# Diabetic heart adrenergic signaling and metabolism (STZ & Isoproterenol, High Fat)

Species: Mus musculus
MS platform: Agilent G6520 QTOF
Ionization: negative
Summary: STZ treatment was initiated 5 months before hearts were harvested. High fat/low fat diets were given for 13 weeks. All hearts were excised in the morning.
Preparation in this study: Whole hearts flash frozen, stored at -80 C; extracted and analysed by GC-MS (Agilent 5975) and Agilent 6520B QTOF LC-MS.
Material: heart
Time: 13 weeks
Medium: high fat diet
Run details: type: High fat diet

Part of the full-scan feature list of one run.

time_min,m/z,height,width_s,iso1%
7.58,93.030,1.6e3,64,-
7.59,821.528,1.9e3,80,-
7.59,801.522,1.3e3,53,-
7.59,829.535,1.1e3,76,-
7.63,483.101,2.4e3,61,-
7.63,723.472,1.9e3,81,-
7.63,157.079,1.0e3,28,-
7.64,331.252,1.3e3,55,-
7.64,806.541,9.8e2,11,-
7.66,827.530,2.2e3,102,-
7.66,814.530,1.2e3,6,-
7.66,359.104,1.1e3,46,-
7.66,693.427,9.3e2,43,-
7.68,620.578,1.6e3,86,44
7.69,825.550,1.7e3,61,-
7.69,304.224,9.4e2,38,-
7.71,598.508,9.8e2,14,-
7.73,309.266,1.2e3,23,-
7.74,762.490,3.0e3,81,-
7.74,211.073,1.8e3,7,-
7.74,479.159,1.2e3,71,-
7.74,750.518,1.1e3,7,-
7.74,894.560,9.7e2,11,-
7.74,764.506,8.9e2,18,-
7.76,832.487,8.8e2,22,-
7.76,772.497,8.4e2,42,-
7.78,443.116,1.2e3,33,-
7.79,769.523,1.2e3,80,-
7.79,791.521,1.0e3,46,-
7.79,682.568,9.8e2,16,51
7.79,823.544,9.0e2,51,-
7.81,770.490,3.7e3,64,-
7.81,824.547,3.1e3,59,-
7.81,309.212,1.3e3,51,-
7.81,173.109,9.4e2,12,-
7.83,154.940,1.6e3,74,-
7.83,830.484,1.2e3,18,-
7.83,750.513,1.1e3,15,-
7.83,309.264,1.1e3,36,-
7.83,146.018,8.6e2,47,-
7.84,814.517,1.1e3,15,-
7.84,165.044,1.0e3,13,-
7.84,247.035,9.9e2,61,-
7.84,377.074,8.8e2,14,-
7.86,211.071,1.8e3,28,-
7.86,227.190,1.3e3,10,-
7.86,724.477,1.1e3,46,-
7.88,599.214,2.4e3,37,-
7.88,771.492,2.1e3,68,-
7.88,442.120,1.1e3,55,-
7.88,142.047,1.0e3,11,-
7.89,171.095,1.3e3,40,-
7.89,152.037,1.2e3,28,-
7.89,120.033,1.1e3,37,-
7.89,803.526,9.8e2,41,-
7.89,122.962,9.3e2,44,-
7.91,800.518,2.3e3,65,-
7.91,136.002,1.0e3,12,-
7.91,383.230,8.8e2,18,-
7.93,597.509,3.8e3,43,-
7.93,134.053,1.2e3,11,-
7.93,258.910,1.1e3,43,-
7.94,777.529,1.4e3,53,-
7.96,289.045,9.4e2,19,-
7.96,757.519,8.4e2,6,-
7.98,830.499,1.3e3,33,-
7.98,822.545,1.1e3,26,-
7.98,804.532,1.0e3,46,-
7.98,787.485,9.3e2,22,-
7.98,248.964,8.6e2,44,-
7.99,828.533,2.1e3,80,-
7.99,802.526,1.9e3,57,-
7.99,854.558,1.7e3,44,55
7.99,682.567,1.1e3,18,-
7.99,801.527,1.1e3,28,-
8.01,776.526,4.6e3,187,-
8.01,172.091,1.5e3,15,-
8.01,130.064,1.3e3,6,-
8.01,658.554,1.2e3,76,-
8.01,277.206,1.0e3,92,-
8.01,871.537,9.4e2,19,-
8.01,856.528,9.3e2,25,-
8.02,539.121,1.2e3,40,-
8.04,116.957,1.0e3,46,-
8.04,749.492,8.8e2,32,-
8.06,835.501,1.2e3,49,-
8.06,191.010,1.0e3,11,-
8.06,814.526,8.4e2,13,-
8.07,575.464,4.5e3,41,-
8.07,172.950,1.8e3,154,-
8.07,806.532,1.4e3,22,-
8.07,600.223,8.9e2,11,-
8.11,538.494,1.6e3,39,-
8.12,834.496,3.1e3,47,-
8.12,799.524,1.4e3,56,-
8.12,744.503,1.1e3,38,-
8.14,853.574,9.3e2,17,-
8.14,780.519,9.1e2,13,57
8.16,441.117,3.3e3,63,-
8.16,514.267,2.0e3,16,-
8.16,331.252,1.5e3,34,23
8.16,176.037,1.4e3,37,-
8.16,247.031,8.9e2,7,-
8.19,206.035,9.7e2,12,-
8.19,830.535,8.4e2,15,-
8.21,183.955,3.0e3,16,-
8.21,429.112,1.5e3,21,-
8.21,576.468,1.2e3,37,-
8.21,146.020,1.1e3,34,-
8.22,328.951,2.4e3,14,-
8.22,622.526,1.5e3,16,-
8.22,836.983,9.8e2,15,-
8.22,475.942,9.6e2,16,-
8.24,580.953,1.5e3,15,-
8.24,330.952,1.2e3,13,-
8.26,564.979,4.0e3,15,22
8.26,656.554,2.5e3,77,-
8.26,711.950,1.3e3,12,-
8.27,562.500,4.0e3,28,43
8.27,410.115,1.4e3,24,-
8.27,433.960,1.4e3,17,-
8.27,635.189,1.2e3,42,-
8.29,329.225,3.4e3,24,29
8.29,815.002,2.5e3,17,28
8.29,227.191,1.1e3,27,-
8.31,907.558,3.6e3,34,51
8.31,761.513,2.4e3,44,-
8.31,965.973,1.6e3,250,-
8.31,288.966,1.0e3,15,-
8.32,558.971,2.4e3,17,-
8.32,808.992,1.7e3,17,-
8.34,310.985,1.1e3,14,-
8.36,237.082,4.5e3,50,-
8.36,932.562,2.6e3,36,-
8.36,622.522,1.2e3,10,-
8.36,915.560,1.2e3,30,-
8.37,889.545,1.2e3,35,64
8.37,917.572,1.1e3,38,60
8.37,682.571,9.8e2,29,-
8.37,524.018,9.8e2,13,-
8.39,398.000,1.0e3,12,-
8.39,911.560,9.2e2,19,-
8.41,931.558,4.2e3,38,-
8.41,891.537,2.1e3,40,-
8.41,421.212,2.1e3,61,-
8.41,933.569,1.9e3,63,47
8.41,800.531,1.3e3,15,-
8.41,905.543,1.3e3,35,-
8.41,398.005,9.2e2,12,-
8.41,236.083,8.6e2,15,-
8.42,536.990,3.2e3,35,-
8.42,554.125,2.5e3,59,34
8.42,787.013,2.0e3,49,25
8.44,543.996,1.3e3,13,-
8.44,390.155,1.3e3,14,-
8.46,141.010,1.7e3,62,-
8.46,937.984,1.1e3,22,-
8.47,912.026,1.4e3,47,37
8.47,789.012,8.8e2,49,-
8.49,1024.055,1.3e3,8,-
8.51,899.533,2.3e3,36,54
8.51,303.223,1.3e3,59,-
8.51,422.085,1.1e3,20,-
8.51,538.988,1.0e3,33,-
8.51,273.996,8.6e2,15,-
8.52,192.057,1.7e3,10,-
8.52,871.519,1.4e3,55,59
8.52,202.100,9.9e2,13,-
8.54,424.091,1.0e3,9,-
8.56,128.024,2.2e3,12,-
8.56,424.086,1.1e3,16,-
8.56,397.009,9.7e2,8,-
8.57,397.004,8.8e2,21,-
8.59,341.073,1.8e3,12,-
8.61,911.548,1.2e3,15,-
8.62,329.228,1.8e3,6,-
8.64,1073.082,1.1e3,33,-
8.65,1025.029,1.3e3,6,44
8.69,867.539,1.5e3,7,-
8.70,936.577,8.5e2,20,-
8.72,1023.993,4.1e3,12,-
8.72,891.549,1.1e3,14,-
8.72,1127.600,9.7e2,15,173
8.72,303.220,9.7e2,7,-
8.74,502.035,4.1e3,38,-
8.74,375.026,2.3e3,39,-
8.74,1074.578,1.2e3,31,-
8.74,880.062,8.5e2,24,-
8.75,1002.082,2.0e3,30,87
8.75,1064.089,1.5e3,26,71
8.77,503.031,2.8e3,37,-
8.77,1189.600,2.1e3,26,-
8.77,1149.075,1.4e3,42,-
8.77,244.091,9.2e2,14,-
8.79,1190.089,1.2e3,20,-
8.79,999.896,1.1e3,15,-
8.80,1045.990,3.5e3,30,43
8.80,1137.583,1.2e3,37,-
8.82,1062.090,3.4e3,26,165
8.82,1135.589,2.0e3,36,-
